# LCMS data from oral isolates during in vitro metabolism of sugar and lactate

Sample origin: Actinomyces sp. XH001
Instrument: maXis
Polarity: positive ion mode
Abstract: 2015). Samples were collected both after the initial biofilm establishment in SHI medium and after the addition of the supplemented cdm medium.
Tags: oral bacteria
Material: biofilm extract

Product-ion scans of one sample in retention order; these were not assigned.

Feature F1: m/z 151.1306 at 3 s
151.1301 [25];
140.9642 [11];
139.8841 [11];
137.1111 [11];
136.1045 [33];
135.1039 [100];
134.0978 [41];
132.0867 [10];
132.0060 [10];
128.0246 [5];
121.0843 [6];
120.0782 [19];
110.0102 [11];
107.0702 [11];
104.0075 [8];
98.9636 [9]

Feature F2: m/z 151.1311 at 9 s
151.1301 [19];
137.1101 [3];
136.1053 [13];
135.1046 [100];
134.0967 [31];
121.0823 [4];
120.0810 [9];
107.0696 [5];
106.0627 [2];
94.0682 [3]

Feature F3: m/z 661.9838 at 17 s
661.9808 [14];
659.9824 [100];
481.8947 [10];
476.9185 [9];
469.5111 [13];
464.0757 [8];
459.9567 [9];
427.0408 [10];
311.0475 [12];
302.9508 [11];
293.0260 [10];
268.9715 [9];
267.9542 [9];
263.8716 [10];
233.0647 [11];
225.7462 [8];
218.0181 [10];
189.0038 [10]

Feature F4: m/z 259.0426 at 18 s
259.0408 [100];
223.0442 [38];
209.0468 [27];
200.0413 [53];
197.0976 [25];
191.0354 [26];
185.0302 [25];
170.0302 [38];
168.9756 [41];
165.1097 [27];
164.9665 [27];
163.0321 [35];
146.9573 [24];
140.0299 [25];
131.0036 [45];
128.0221 [30];
126.0281 [25];
100.9872 [27]

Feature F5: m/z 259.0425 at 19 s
259.0415 [100];
257.2439 [54];
240.0742 [74];
215.0455 [71];
197.0926 [58];
189.0069 [60];
182.0348 [58];
170.0352 [66];
169.0144 [57];
161.1419 [55];
156.0170 [58];
152.9694 [62];
149.1269 [60];
146.9525 [58];
139.0519 [55];
131.9565 [61];
131.0027 [97];
104.0094 [63]

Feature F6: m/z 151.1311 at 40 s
151.1311 [30];
138.0913 [6];
137.0362 [2];
136.1361 [6];
136.1070 [16];
136.0502 [6];
135.1039 [100];
134.1441 [4];
134.0962 [44];
133.9598 [4];
130.0113 [4];
122.0966 [4];
121.0829 [4];
120.0806 [15];
117.0536 [3];
116.9309 [4];
110.0517 [4];
107.0720 [6]

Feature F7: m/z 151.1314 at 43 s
151.1293 [24];
149.0271 [6];
148.1102 [5];
136.8917 [4];
136.1061 [8];
135.1035 [100];
134.0959 [44];
133.0032 [5];
132.0040 [5];
120.0807 [11];
117.0664 [6];
116.9330 [6];
116.1359 [4];
112.0061 [6];
110.9714 [6];
107.0472 [9];
106.0626 [4];
105.0694 [5]

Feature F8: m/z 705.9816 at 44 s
686.2667 [10];
685.9775 [18];
685.0368 [9];
647.0080 [10];
645.0159 [13];
644.0032 [100];
617.9850 [9];
602.1132 [9];
602.0164 [25];
582.0030 [19];
539.9993 [9];
528.0529 [9];
484.4925 [14];
476.9220 [10];
457.9776 [9];
410.9496 [10];
371.9601 [9];
246.9214 [12]

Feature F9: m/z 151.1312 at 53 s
151.1299 [25];
136.1099 [15];
135.1037 [100];
134.0961 [31];
133.0056 [7];
132.0030 [7];
128.0153 [6];
125.0580 [8];
120.0814 [16];
119.0748 [16];
117.0693 [8];
115.0511 [7];
111.9766 [8];
110.0037 [7];
108.0814 [7];
107.0720 [6];
104.0073 [9];
95.9496 [9]

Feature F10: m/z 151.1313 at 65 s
151.1309 [27];
140.9521 [3];
136.1074 [9];
135.1044 [100];
134.0963 [19];
132.0074 [3];
131.9747 [3];
128.9831 [3];
128.0233 [4];
120.0797 [5];
115.0575 [4];
114.0861 [4];
110.0078 [6];
108.0793 [4];
107.0720 [3];
106.0653 [8];
103.0535 [3];
101.0251 [4]

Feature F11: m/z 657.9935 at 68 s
653.4531 [51];
650.5108 [70];
641.5322 [66];
640.9988 [100];
622.7636 [53];
602.0235 [62];
586.2936 [62];
571.7976 [55];
567.3708 [43];
562.9614 [45];
557.9390 [52];
551.7277 [57];
537.3544 [51];
526.9833 [42];
519.0140 [47];
498.0609 [42];
470.9345 [43];
359.2507 [53]

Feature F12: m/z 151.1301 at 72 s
151.1288 [35];
147.9649 [10];
144.1026 [9];
136.1058 [48];
135.1045 [100];
134.9398 [12];
134.0969 [54];
133.9229 [7];
132.9918 [11];
132.0822 [10];
132.0010 [12];
120.0840 [13];
118.0375 [16];
117.0673 [10];
117.0126 [10];
111.0100 [12];
108.0855 [9];
107.0761 [12]

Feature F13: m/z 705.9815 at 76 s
705.9863 [55];
689.9894 [16];
647.0243 [14];
646.0099 [28];
645.0030 [24];
644.0068 [100];
641.7947 [18];
622.0162 [16];
603.0235 [18];
602.0244 [58];
601.0055 [14];
582.0064 [29];
517.9960 [32];
497.9457 [13];
492.9444 [16];
477.9964 [15];
445.1219 [14];
371.9718 [13]

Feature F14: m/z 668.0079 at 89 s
656.9886 [10];
650.4855 [9];
649.4809 [17];
641.9962 [9];
623.0267 [23];
622.0302 [100];
582.0319 [9];
578.7285 [9];
540.0096 [8];
526.8510 [12];
467.8474 [10];
374.8136 [9];
373.9472 [10];
372.9626 [11];
359.2357 [10];
332.9315 [8];
285.9488 [9];
269.9055 [11]

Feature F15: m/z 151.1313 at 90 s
151.1325 [18];
149.1171 [7];
136.1071 [11];
135.1038 [100];
135.0469 [14];
134.0963 [33];
132.0004 [13];
120.1027 [8];
120.0784 [32];
120.0569 [7];
118.9669 [10];
104.0458 [7];
94.0776 [7];
93.0688 [8]

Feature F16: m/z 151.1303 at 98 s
151.1285 [15];
137.0828 [5];
136.1029 [7];
135.1044 [100];
134.9367 [10];
134.0950 [56];
132.0039 [17];
120.0842 [10];
119.0711 [10];
110.9764 [11];
110.0079 [8];
108.9854 [8];
108.0897 [9];
107.0720 [7]

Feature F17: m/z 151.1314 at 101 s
151.1346 [14];
149.1146 [8];
140.0109 [10];
136.1079 [16];
135.9527 [5];
135.1264 [11];
135.1036 [100];
134.9382 [10];
134.0953 [30];
132.9987 [6];
132.0030 [8];
128.9921 [9];
126.9658 [7];
122.0978 [7];
121.0292 [7];
120.0851 [8];
105.0429 [8]

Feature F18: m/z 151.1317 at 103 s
151.1302 [24];
142.1692 [7];
136.1055 [27];
135.1049 [100];
135.0723 [8];
135.0422 [8];
134.9220 [5];
134.0964 [16];
132.0030 [23];
124.0075 [9];
120.0787 [8];
115.0383 [8];
109.0664 [8];
94.0737 [9];
90.9745 [20]

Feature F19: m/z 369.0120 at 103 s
358.0070 [54];
351.0168 [60];
349.0020 [100];
348.1943 [55];
341.2330 [56];
339.0894 [65];
339.0088 [67];
337.9923 [52];
329.9605 [62];
319.9977 [72];
310.9979 [53];
281.1866 [51];
247.9671 [57];
247.9303 [58];
212.9143 [50];
190.9621 [63];
133.0974 [55];
129.9523 [51]

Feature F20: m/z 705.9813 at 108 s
705.9824 [73];
657.9783 [14];
645.1031 [12];
645.0107 [12];
644.0106 [100];
603.0140 [15];
602.0208 [46];
591.9500 [14];
582.0167 [12];
575.9596 [12];
562.0031 [12];
552.0548 [12];
551.8491 [14];
538.0197 [19];
517.9988 [13];
455.9875 [12];
249.0180 [11];
185.9515 [12]

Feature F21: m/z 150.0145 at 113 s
136.1060 [34];
135.1039 [100];
134.8342 [8];
134.0951 [64];
132.0032 [9];
123.0630 [10];
121.0927 [16];
121.0774 [8];
120.0772 [12];
119.0472 [14];
118.9690 [9];
110.9932 [5];
110.9764 [12];
110.0078 [8];
106.0632 [11]

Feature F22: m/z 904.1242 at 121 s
747.9459 [8];
723.9803 [8];
705.9709 [19];
700.8739 [8];
697.0015 [9];
693.1607 [8];
672.5514 [10];
645.0043 [17];
644.3431 [8];
644.0090 [100];
636.4763 [8];
596.4667 [8];
551.9662 [11];
495.8116 [8];
487.9814 [9];
368.3991 [8];
284.0974 [8];
283.1062 [26]

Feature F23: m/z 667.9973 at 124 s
641.0081 [13];
629.9258 [13];
623.0239 [20];
622.0222 [100];
621.9444 [12];
603.0170 [11];
587.8897 [15];
581.0864 [10];
579.7630 [14];
565.0031 [11];
546.7324 [9];
542.2696 [13];
523.0025 [13];
513.5650 [17];
477.9875 [11];
471.8505 [10];
400.4036 [9];
361.0410 [14]

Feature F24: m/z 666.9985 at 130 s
648.9787 [12];
623.0286 [22];
622.0237 [100];
608.7926 [11];
582.7570 [12];
555.9194 [16];
540.9866 [13];
539.9990 [11];
528.8170 [16];
504.1821 [12];
494.0273 [15];
475.9951 [20];
435.9862 [15];
393.9648 [11];
372.7935 [12];
360.2473 [14];
338.0823 [18];
292.0112 [11]

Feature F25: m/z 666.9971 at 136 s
664.9650 [13];
641.5371 [13];
623.0286 [35];
622.0295 [100];
609.3131 [13];
602.0349 [16];
578.0917 [16];
559.8679 [12];
557.9200 [13];
539.9918 [13];
517.9943 [11];
455.9835 [15];
418.8828 [13];
348.8741 [15];
324.0833 [13];
262.9086 [12];
204.9747 [15];
107.0491 [13]

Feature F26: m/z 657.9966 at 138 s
651.0123 [91];
641.0148 [53];
622.7935 [60];
617.1988 [52];
613.8216 [51];
602.0352 [100];
589.8215 [62];
583.2089 [73];
582.0223 [52];
532.9578 [72];
477.9875 [57];
462.8116 [52];
453.0378 [49];
413.2566 [52];
411.9266 [65];
371.1162 [62];
319.0764 [75];
317.9895 [65]

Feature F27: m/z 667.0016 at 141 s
644.0046 [12];
638.9539 [8];
626.4442 [11];
623.0296 [15];
622.0302 [100];
611.7375 [11];
591.5918 [14];
539.9993 [10];
521.2017 [9];
520.9609 [10];
511.8931 [9];
505.3358 [14];
471.7252 [16];
455.3069 [8];
412.8925 [10];
357.9995 [11];
317.0674 [10];
215.1854 [9]

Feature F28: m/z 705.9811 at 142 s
705.9728 [40];
685.9611 [10];
677.9812 [12];
652.0850 [11];
645.0132 [19];
644.0063 [100];
603.0172 [13];
602.0225 [33];
594.9023 [10];
582.0050 [13];
561.9982 [10];
539.9931 [10];
498.0047 [10];
493.0810 [10];
490.9708 [16];
427.2209 [13];
360.0281 [13];
301.9569 [10]

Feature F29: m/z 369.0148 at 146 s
365.2163 [65];
359.0102 [67];
349.0043 [63];
347.0106 [90];
338.9940 [73];
327.0639 [74];
313.9036 [67];
309.6726 [70];
299.0968 [100];
293.9324 [63];
258.9481 [63];
243.9408 [67];
228.9747 [76];
216.9200 [62];
167.9396 [80];
120.9789 [81];
101.9473 [64];
100.9670 [77]

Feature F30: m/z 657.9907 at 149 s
641.0012 [100];
612.3774 [34];
602.0203 [27];
575.9022 [24];
574.8949 [27];
566.0063 [27];
557.5439 [33];
547.9568 [22];
545.0862 [29];
544.6913 [38];
541.9960 [24];
511.9335 [28];
459.9131 [37];
403.9836 [29];
322.9057 [36];
280.9896 [44];
205.9075 [30];
169.0452 [32]

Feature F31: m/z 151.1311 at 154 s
151.1303 [29];
136.1069 [8];
136.0083 [9];
135.1045 [100];
134.0965 [59];
133.0904 [12];
132.0034 [10];
128.0175 [12];
121.0817 [8];
119.0754 [10];
117.0686 [13];
116.9287 [9];
114.9849 [11];
113.0384 [4];
106.0652 [12];
94.0640 [8]

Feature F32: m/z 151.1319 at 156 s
151.1329 [30];
148.9834 [11];
136.1059 [21];
135.8482 [6];
135.1045 [100];
135.0792 [10];
135.0237 [11];
134.0957 [57];
132.0867 [10];
132.0014 [13];
121.0861 [10];
120.0808 [11];
112.0082 [7];
110.0036 [6];
108.0772 [10];
103.0514 [14]

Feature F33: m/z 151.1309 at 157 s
151.1332 [19];
148.1116 [10];
137.1037 [6];
136.1117 [14];
136.0060 [4];
135.1042 [100];
134.9474 [4];
134.9266 [4];
134.0959 [33];
133.0078 [6];
132.9917 [10];
132.0273 [4];
128.9898 [9];
128.0152 [4];
122.0934 [9];
120.0794 [36];
118.0634 [8];
104.0052 [7]

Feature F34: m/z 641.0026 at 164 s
640.9969 [100];
633.0515 [11];
621.9294 [10];
602.0209 [77];
582.0280 [12];
540.0062 [9];
518.0170 [13];
517.9853 [9];
515.5784 [12];
511.4519 [13];
447.9267 [10];
436.0610 [10];
398.9633 [9];
376.9704 [11];
335.1539 [9];
290.0014 [10];
289.9370 [10];
206.9684 [11]

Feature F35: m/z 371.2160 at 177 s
360.0149 [60];
358.0066 [84];
353.9585 [46];
349.0003 [88];
348.0066 [100];
342.3990 [51];
338.0001 [76];
329.9846 [56];
328.9965 [69];
298.8936 [59];
297.9844 [54];
253.0824 [52];
252.0418 [44];
227.9608 [44];
225.9370 [45];
205.0316 [49];
169.0193 [46];
111.0455 [47]

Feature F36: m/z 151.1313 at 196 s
151.1319 [15];
148.1101 [7];
145.9335 [6];
136.1076 [19];
136.0733 [6];
135.1042 [100];
134.0961 [38];
133.0078 [7];
132.0016 [14];
122.1000 [7];
120.0803 [15];
118.0633 [7];
115.0489 [7];
110.0131 [8];
108.0813 [6];
106.0611 [7]

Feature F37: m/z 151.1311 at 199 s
151.1311 [10];
148.1150 [5];
142.0173 [9];
136.1476 [5];
136.1065 [15];
136.0872 [6];
135.1033 [100];
134.9427 [7];
134.0959 [26];
132.0052 [8];
120.0796 [12];
116.9265 [8];
110.9805 [8];
106.0652 [9];
105.0694 [8];
103.0514 [6];
100.9570 [7];
93.0572 [8]

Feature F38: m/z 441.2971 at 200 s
417.0721 [11];
370.9434 [14];
357.2352 [10];
344.1690 [13];
334.0943 [9];
304.9104 [10];
301.0341 [12];
278.9382 [10];
267.1039 [17];
251.1284 [23];
234.1319 [19];
233.1261 [100];
233.0824 [10];
229.1041 [9];
215.9216 [10];
183.9540 [10];
142.0125 [9];
114.0733 [14]

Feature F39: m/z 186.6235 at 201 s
181.9539 [40];
180.0342 [57];
173.0789 [80];
166.1441 [43];
165.1375 [100];
164.0763 [52];
161.0705 [84];
155.0735 [44];
152.0659 [87];
150.0955 [47];
145.9400 [42];
143.0580 [75];
142.0172 [42];
138.0444 [45];
134.0947 [44];
134.0548 [85];
122.0362 [46];
107.9758 [43]

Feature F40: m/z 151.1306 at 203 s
151.1313 [24];
149.0611 [2];
146.1524 [3];
137.1083 [3];
136.1053 [14];
135.1041 [100];
134.0984 [26];
133.0881 [5];
132.0775 [7];
132.0006 [7];
122.0946 [5];
120.0786 [12];
100.9930 [6];
95.0781 [6];
93.0668 [6];
90.9745 [6]

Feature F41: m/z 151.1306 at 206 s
151.1298 [59];
136.1095 [6];
135.1040 [100];
134.0955 [36];
132.0021 [8];
128.0175 [9];
122.0978 [7];
121.0817 [6];
120.0811 [17];
117.9596 [8];
110.0078 [7];
85.9897 [11]

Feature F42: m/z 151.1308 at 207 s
151.1301 [18];
146.0345 [4];
136.1086 [25];
135.1044 [100];
134.0958 [38];
133.9712 [5];
128.0197 [7];
123.0717 [5];
122.0912 [7];
119.0776 [5];
118.9799 [5];
117.0557 [4];
115.9556 [5];
111.9639 [5];
110.9785 [5];
106.0632 [5];
105.0694 [4];
81.8784 [7]

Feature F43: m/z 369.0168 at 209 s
353.7794 [43];
348.9993 [100];
348.3055 [43];
338.9937 [39];
330.0905 [43];
328.9958 [39];
327.0926 [41];
322.1086 [43];
320.9880 [59];
317.9893 [48];
303.1269 [43];
265.0135 [38];
249.9264 [42];
239.8703 [44];
188.9213 [40];
176.9076 [40];
125.9877 [39];
121.0117 [41]

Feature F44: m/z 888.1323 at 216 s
674.1884 [11];
647.1498 [10];
645.0205 [30];
644.0056 [100];
603.9361 [10];
564.9037 [16];
545.0585 [10];
517.0436 [11];
509.9453 [10];
368.9914 [10];
360.9615 [14];
357.0060 [11];
303.1478 [11];
268.1097 [19];
267.1952 [10];
267.1097 [61];
267.0716 [9];
174.9148 [10]

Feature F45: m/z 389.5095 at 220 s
377.0012 [40];
366.0230 [38];
349.0018 [100];
345.9029 [47];
334.1890 [41];
330.9914 [44];
319.9834 [45];
314.9799 [44];
300.9445 [44];
274.9277 [46];
262.0638 [52];
246.9197 [42];
228.9144 [42];
220.9602 [42];
202.9567 [48];
164.0856 [38];
132.0455 [62];
120.9788 [46]

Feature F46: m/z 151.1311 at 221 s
151.1319 [27];
143.0009 [4];
136.1056 [11];
135.1038 [100];
134.9381 [6];
134.0961 [36];
131.9996 [5];
128.0242 [5];
127.9521 [5];
122.0912 [5];
120.0789 [8];
116.9308 [4];
115.0553 [6];
111.0099 [9];
110.9701 [6];
108.9853 [6];
107.0713 [8];
94.0640 [6]

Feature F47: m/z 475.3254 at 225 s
475.3222 [100];
473.6678 [10];
457.1430 [14];
453.0540 [14];
452.5401 [12];
448.0445 [11];
445.1257 [10];
444.0137 [11];
433.9108 [13];
414.2757 [11];
334.6730 [12];
323.0880 [12];
319.0939 [11];
295.1927 [12];
269.9315 [13];
267.1080 [10];
203.1126 [13];
136.0083 [13]

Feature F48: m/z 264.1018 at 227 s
264.0992 [100];
262.1335 [13];
240.0615 [20];
217.1311 [17];
210.1413 [17];
209.0004 [15];
203.0418 [14];
201.1406 [17];
199.0593 [35];
177.0278 [21];
170.0429 [17];
168.0634 [17];
159.0416 [14];
152.0034 [16];
142.0387 [19];
136.0083 [13];
120.0416 [19];
111.0477 [18]

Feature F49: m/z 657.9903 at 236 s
652.0394 [53];
641.5084 [49];
640.9843 [100];
622.0346 [32];
620.2877 [32];
590.9723 [54];
587.6773 [30];
553.0747 [34];
515.2170 [37];
434.4708 [41];
422.0128 [37];
416.0365 [34];
396.9187 [37];
360.8783 [30];
348.9782 [50];
338.9207 [44];
331.0784 [34];
325.2057 [43]

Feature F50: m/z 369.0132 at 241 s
367.3112 [79];
358.0212 [77];
349.0013 [99];
348.0234 [79];
338.9940 [71];
338.0018 [74];
323.2134 [84];
322.0846 [100];
314.1364 [76];
309.9914 [70];
298.9902 [74];
296.9393 [75];
289.9879 [82];
288.9314 [89];
247.9398 [84];
227.9670 [79];
204.9776 [75];
107.9655 [79]

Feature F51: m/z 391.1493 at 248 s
369.0104 [50];
358.0154 [63];
355.9426 [73];
349.0015 [66];
348.0122 [50];
344.6826 [55];
339.9987 [100];
339.0013 [60];
329.9820 [54];
294.9432 [49];
293.9460 [53];
272.1102 [54];
229.9363 [48];
171.9662 [49];
168.0324 [64];
143.9998 [51];
134.0104 [56];
117.0104 [59]

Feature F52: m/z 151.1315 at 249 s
151.1302 [27];
136.1077 [17];
135.1047 [100];
134.9563 [6];
134.0965 [27];
132.0041 [5];
123.0651 [6];
122.0863 [6];
121.0931 [7];
120.0782 [6];
113.9607 [4];
107.0740 [6];
106.0659 [9];
102.0458 [6];
95.0840 [6];
92.9076 [5]

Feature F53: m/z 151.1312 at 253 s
151.1302 [36];
137.1783 [5];
136.1067 [18];
135.1312 [5];
135.1036 [100];
134.0965 [44];
132.0776 [6];
124.0451 [5];
124.0252 [6];
122.0606 [6];
121.0888 [6];
120.0839 [14];
110.0078 [5];
107.0740 [11];
105.0552 [4];
104.0458 [6];
94.0737 [5];
92.0559 [5]

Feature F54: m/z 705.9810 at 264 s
705.9730 [20];
672.0718 [9];
645.0188 [30];
644.0087 [100];
614.0782 [11];
602.0198 [17];
592.1828 [9];
582.9976 [9];
531.0392 [10];
509.6805 [15];
486.3914 [12];
463.0602 [9];
460.9641 [10];
431.8450 [12];
386.1567 [9];
352.0263 [10];
347.9494 [11];
247.9327 [9]

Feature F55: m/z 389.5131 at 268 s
387.2306 [86];
379.0096 [100];
373.9780 [79];
363.4349 [79];
353.9967 [81];
343.0146 [92];
339.0015 [89];
322.9988 [85];
319.9835 [81];
311.9498 [82];
294.1066 [95];
274.9872 [96];
245.9280 [97];
243.9346 [78];
232.9520 [82];
230.9485 [84];
226.9165 [86];
164.9485 [88]

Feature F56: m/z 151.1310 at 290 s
151.1296 [27];
149.0612 [5];
148.1070 [5];
136.1067 [14];
136.0781 [6];
135.1043 [100];
134.0961 [39];
134.0082 [5];
132.0028 [7];
128.9899 [4];
122.1023 [4];
121.0888 [5];
120.0801 [5];
119.0733 [3];
116.9297 [4];
110.9765 [4];
110.9283 [4];
106.0592 [4]

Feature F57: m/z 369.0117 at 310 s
361.0146 [77];
348.9976 [92];
348.2650 [67];
348.1044 [86];
345.1559 [62];
331.9496 [100];
328.9975 [78];
320.0121 [81];
319.1973 [71];
318.0144 [87];
313.9422 [72];
288.9756 [61];
287.9413 [65];
249.9329 [68];
247.9296 [74];
238.9191 [71];
227.1205 [72];
124.9912 [61]

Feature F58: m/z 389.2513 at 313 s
389.2505 [100];
380.9843 [42];
370.2714 [33];
369.0182 [38];
360.0132 [79];
358.0108 [36];
357.6983 [35];
350.9952 [51];
349.0026 [41];
340.9243 [46];
340.0005 [34];
336.9562 [31];
313.9389 [49];
295.1963 [31];
259.9034 [43];
214.9286 [39];
150.0225 [40];
149.0223 [80]

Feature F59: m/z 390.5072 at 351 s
388.2766 [36];
360.0076 [100];
353.9404 [38];
350.1057 [42];
348.9994 [33];
343.7558 [38];
339.9914 [72];
338.0017 [34];
337.9322 [35];
330.9770 [36];
330.9082 [37];
296.9941 [40];
288.9785 [34];
241.9245 [43];
200.9713 [38];
158.9162 [33];
140.0062 [34];
138.9907 [34]

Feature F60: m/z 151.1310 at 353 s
151.1309 [19];
149.1147 [6];
139.0495 [3];
136.1096 [9];
136.0130 [5];
135.1044 [100];
134.0966 [44];
132.1074 [5];
132.0822 [4];
132.0061 [9];
122.0970 [4];
121.0862 [5];
120.0807 [17];
119.0726 [6];
118.0634 [5];
111.0079 [4];
94.0641 [5];
93.0611 [4]
